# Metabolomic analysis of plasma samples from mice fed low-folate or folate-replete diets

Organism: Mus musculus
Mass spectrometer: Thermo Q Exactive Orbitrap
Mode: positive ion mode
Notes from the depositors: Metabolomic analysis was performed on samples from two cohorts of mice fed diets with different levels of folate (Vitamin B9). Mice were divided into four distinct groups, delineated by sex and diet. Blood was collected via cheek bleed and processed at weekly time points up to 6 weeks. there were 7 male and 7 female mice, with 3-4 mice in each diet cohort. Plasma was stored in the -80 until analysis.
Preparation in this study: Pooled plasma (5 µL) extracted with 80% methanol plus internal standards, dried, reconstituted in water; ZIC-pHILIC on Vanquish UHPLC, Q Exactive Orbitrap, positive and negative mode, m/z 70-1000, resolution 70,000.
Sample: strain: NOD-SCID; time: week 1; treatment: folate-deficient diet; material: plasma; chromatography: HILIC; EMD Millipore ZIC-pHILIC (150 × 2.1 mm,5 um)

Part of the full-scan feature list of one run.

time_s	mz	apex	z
604	162.076	6.0e6	1
605	144.066	3.2e6	-
606	139.055	2.0e6	-
616	156.077	6.1e6	-
616	286.151	1.6e6	1
618	298.101	1.5e6	1
619	276.119	1.1e7	1
621	104.107	7.5e7	1
621	212.043	2.5e6	-
622	144.982	4.2e6	-
622	105.110	4.1e6	1
622	205.082	2.4e6	1
622	305.145	2.4e6	1
622	146.980	1.9e6	-
637	235.092	1.9e6	-
638	241.031	4.1e6	1
638	263.013	1.4e6	-
641	245.038	1.7e6	-
643	276.155	2.7e6	1
644	262.103	1.0e6	-
671	337.171	1.7e6	1
685	254.161	1.1e6	-
688	203.150	6.0e6	1
694	427.095	5.5e6	1
694	449.077	1.1e6	-
700	370.073	1.7e6	1
701	304.161	5.3e6	1
701	276.155	4.6e6	1
721	234.077	1.8e6	1
725	613.158	1.7e6	1
725	619.165	1.3e6	1
734	189.160	3.2e6	1
735	703.573	1.0e6	1
744	788.611	2.2e6	1
749	215.016	4.4e6	1
753	191.139	7.1e6	1
755	116.071	7.9e6	1
755	115.087	2.1e6	-
758	133.097	9.7e6	1
758	160.076	3.4e6	-
761	189.135	1.3e6	-
766	247.166	1.9e6	-
768	137.071	2.2e6	1
774	161.128	4.3e6	1
774	234.077	2.0e6	1
774	130.086	1.0e6	-
811	155.127	2.2e6	-
812	84.081	3.7e6	1
812	129.102	1.5e6	-
813	148.116	2.9e6	1
814	137.103	2.2e6	-
816	155.127	2.8e6	-
817	147.113	4.5e7	-
817	130.086	3.7e7	1
817	84.081	3.7e6	-
817	129.102	1.5e6	1
818	131.090	2.4e6	1
819	137.103	2.3e6	-
821	155.127	2.9e6	-
821	169.095	2.5e6	-
822	191.077	1.5e6	1
846	158.092	1.6e6	1
846	176.116	1.4e6	-
847	175.119	9.7e7	1
847	130.098	1.2e6	-
848	197.101	1.9e6	-
850	185.127	1.4e7	-
875	189.135	1.3e6	1
945	175.119	2.3e6	-
1034	212.095	3.5e7	1
1053	250.051	1.9e6	-
1063	144.982	1.6e6	-
1064	234.077	6.5e6	1
1069	135.102	6.4e6	-
1069	73.065	1.0e6	-
1076	358.892	3.9e6	-
1076	128.948	2.2e6	-
1076	128.957	2.0e6	-
1076	632.846	1.8e6	-
1076	128.991	1.5e6	-
1076	541.820	1.4e6	-
1076	128.916	1.4e6	-
1077	318.900	8.7e6	-
1077	658.774	5.0e6	1
1077	614.810	3.1e6	1
1077	464.882	3.0e6	1
1077	420.867	3.0e6	-
1077	212.936	1.3e6	-
1077	822.792	1.2e6	-
1077	519.839	1.1e6	-
1078	128.953	3.8e8	1
1078	274.910	9.0e7	1
1078	234.918	9.0e7	1
1078	340.882	4.7e7	1
1078	380.874	3.0e7	1
1078	168.946	2.8e7	1
1078	446.846	2.2e7	1
1078	486.839	1.3e7	1
1078	552.811	1.2e7	1
1078	402.882	8.3e6	1
1078	314.902	5.9e6	1
1078	508.847	5.3e6	-
1078	592.803	5.0e6	1
1078	530.829	4.4e6	-
1078	252.928	4.2e6	-
1078	296.918	4.1e6	1
1078	570.846	3.2e6	-
1078	654.829	2.7e6	1
1078	676.809	2.5e6	1
1078	548.865	1.7e6	-
1078	738.811	1.7e6	1
1078	698.765	1.6e6	-
1078	720.774	1.5e6	-
1078	499.828	1.3e6	-
1078	581.837	1.3e6	-
1078	466.841	1.3e6	-
1078	782.773	1.2e6	-
1078	804.757	1.2e6	-
1078	550.838	1.1e6	-
1079	208.939	6.6e6	-
1079	135.102	5.8e6	-
1079	157.084	3.8e6	1
1079	592.829	3.5e6	-
1079	636.792	2.7e6	1
1079	213.146	2.3e6	1
1079	398.884	1.4e6	-
1079	716.828	1.3e6	1
1079	605.792	1.2e6	-
1079	435.855	1.2e6	2
1079	526.883	1.1e6	-
1079	906.776	1.1e6	-
1080	486.864	3.6e6	1
1080	354.895	2.4e6	-
1080	698.792	1.9e6	1
1080	764.737	1.8e6	1
1080	928.757	1.2e6	-
1080	760.791	1.1e6	-
1081	424.864	7.9e6	-
1081	128.993	1.5e6	-
1081	128.960	1.2e6	-
1082	212.033	3.1e6	-
1082	128.950	2.4e6	-
1082	393.864	1.0e6	-
1086	166.975	1.1e6	-
1094	324.908	1.6e6	-
1095	258.936	2.5e6	1
1098	112.980	3.3e6	-
1101	144.927	1.0e7	-
1101	160.901	5.6e6	-
1106	250.051	9.9e6	-
1106	243.981	1.5e6	-
1106	78.956	1.1e6	-
1107	160.901	9.6e6	1
1111	176.875	5.6e6	1
1111	94.930	2.7e6	-
1180	212.095	4.2e7	1
1180	135.102	5.7e6	-
1180	171.113	1.3e6	-
1190	118.086	1.2e6	-
1199	234.077	6.6e6	-
